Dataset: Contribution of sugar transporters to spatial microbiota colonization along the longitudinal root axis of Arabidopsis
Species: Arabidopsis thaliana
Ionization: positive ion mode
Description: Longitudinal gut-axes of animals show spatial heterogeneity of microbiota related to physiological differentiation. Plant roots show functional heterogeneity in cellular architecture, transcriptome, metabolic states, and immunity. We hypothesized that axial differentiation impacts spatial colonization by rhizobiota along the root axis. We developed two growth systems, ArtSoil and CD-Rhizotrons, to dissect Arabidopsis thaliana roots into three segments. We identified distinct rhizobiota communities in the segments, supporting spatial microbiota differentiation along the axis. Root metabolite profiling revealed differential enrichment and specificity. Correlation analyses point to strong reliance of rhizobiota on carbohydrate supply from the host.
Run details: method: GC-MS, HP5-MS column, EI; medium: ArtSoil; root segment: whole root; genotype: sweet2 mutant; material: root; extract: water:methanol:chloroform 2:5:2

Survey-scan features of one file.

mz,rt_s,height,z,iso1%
112.1,1267,3.5e3,-,-
157.0,1267,3.3e3,-,-
109.1,1267,3.2e3,-,-
113.0,1267,3.0e3,-,-
84.0,1267,2.8e3,-,-
267.2,1267,2.4e4,1,21
341.2,1267,8.7e3,1,28
129.0,1267,8.0e3,-,-
357.3,1267,6.7e3,1,29
97.1,1267,6.3e3,-,-
247.1,1267,6.2e3,1,23
213.1,1267,5.5e3,1,22
98.0,1267,5.1e3,-,-
71.1,1267,4.8e3,-,-
95.1,1267,4.7e3,-,-
143.0,1267,4.0e3,-,-
159.0,1267,3.9e3,-,-
70.1,1267,3.4e3,-,-
229.1,1267,3.0e3,-,-
82.0,1267,3.0e3,-,-
132.0,1267,2.9e3,-,-
159.1,1271,6.7e3,1,15
85.1,1271,5.5e3,-,-
143.0,1271,5.3e3,-,-
70.1,1271,4.7e3,-,-
246.1,1271,4.6e3,-,-
113.1,1271,4.0e3,-,-
215.1,1271,3.0e3,-,-
126.0,1271,2.5e3,-,-
201.1,1272,1.4e4,1,22
357.3,1272,9.6e3,1,27
129.0,1272,9.2e3,-,-
117.0,1272,9.1e3,1,15
97.1,1272,7.7e3,-,-
71.1,1272,7.5e3,-,-
83.1,1272,7.5e3,-,-
213.1,1272,7.1e3,1,21
145.1,1272,7.0e3,-,-
247.1,1272,6.1e3,1,28
132.0,1272,5.6e3,-,-
98.0,1272,5.1e3,-,-
229.1,1272,4.7e3,-,-
139.1,1272,4.1e3,-,-
231.1,1272,4.0e3,-,-
172.0,1272,3.8e3,-,-
109.1,1272,3.7e3,-,-
84.0,1272,3.6e3,-,-
82.0,1272,3.5e3,-,-
228.1,1272,3.2e3,-,-
171.0,1272,3.1e3,-,-
123.1,1272,3.1e3,-,-
170.1,1272,2.9e3,-,-
267.2,1272,2.5e4,1,21
341.2,1272,1.1e4,1,31
131.0,1272,9.5e3,-,-
111.1,1272,9.5e3,-,-
81.0,1272,4.4e3,-,-
169.1,1272,4.3e3,-,-
91.0,1272,4.0e3,-,-
497.4,1272,3.2e3,1,41
95.1,1272,5.1e3,-,-
112.1,1272,4.4e3,-,-
325.2,1272,2.8e3,1,32
266.1,1272,2.8e3,-,-
173.1,1272,3.5e3,-,-
157.0,1272,3.3e3,-,-
156.0,1272,4.6e3,-,-
148.0,1273,2.0e4,-,-
99.1,1273,3.3e3,-,-
395.3,1273,2.9e3,1,32
185.1,1273,8.4e3,1,22
324.2,1273,3.8e3,-,-
414.3,1273,2.7e3,1,43
232.1,1277,5.6e3,-,-
332.1,1280,3.5e3,-,-
179.0,1284,8.7e3,-,-
119.0,1284,7.0e3,1,15
319.1,1284,5.1e3,-,-
169.0,1284,3.9e3,-,-
91.0,1284,3.4e3,-,-
332.1,1284,3.1e3,-,-
357.1,1284,2.9e3,-,-
271.1,1284,2.7e3,1,30
139.0,1284,2.6e3,-,-
103.0,1284,1.2e4,1,15
129.0,1284,1.1e4,-,-
218.1,1284,1.0e4,-,-
331.1,1284,7.8e3,-,-
233.1,1284,6.1e3,1,25
189.1,1284,6.0e3,-,-
137.0,1284,5.5e3,-,-
361.1,1284,5.2e3,1,36
219.1,1284,5.2e3,-,-
173.0,1284,4.0e3,1,22
159.0,1284,3.8e3,-,-
243.1,1284,3.4e3,-,-
305.1,1284,3.1e3,-,-
157.0,1284,3.0e3,-,-
231.1,1284,2.9e3,-,-
263.0,1284,2.7e3,1,25
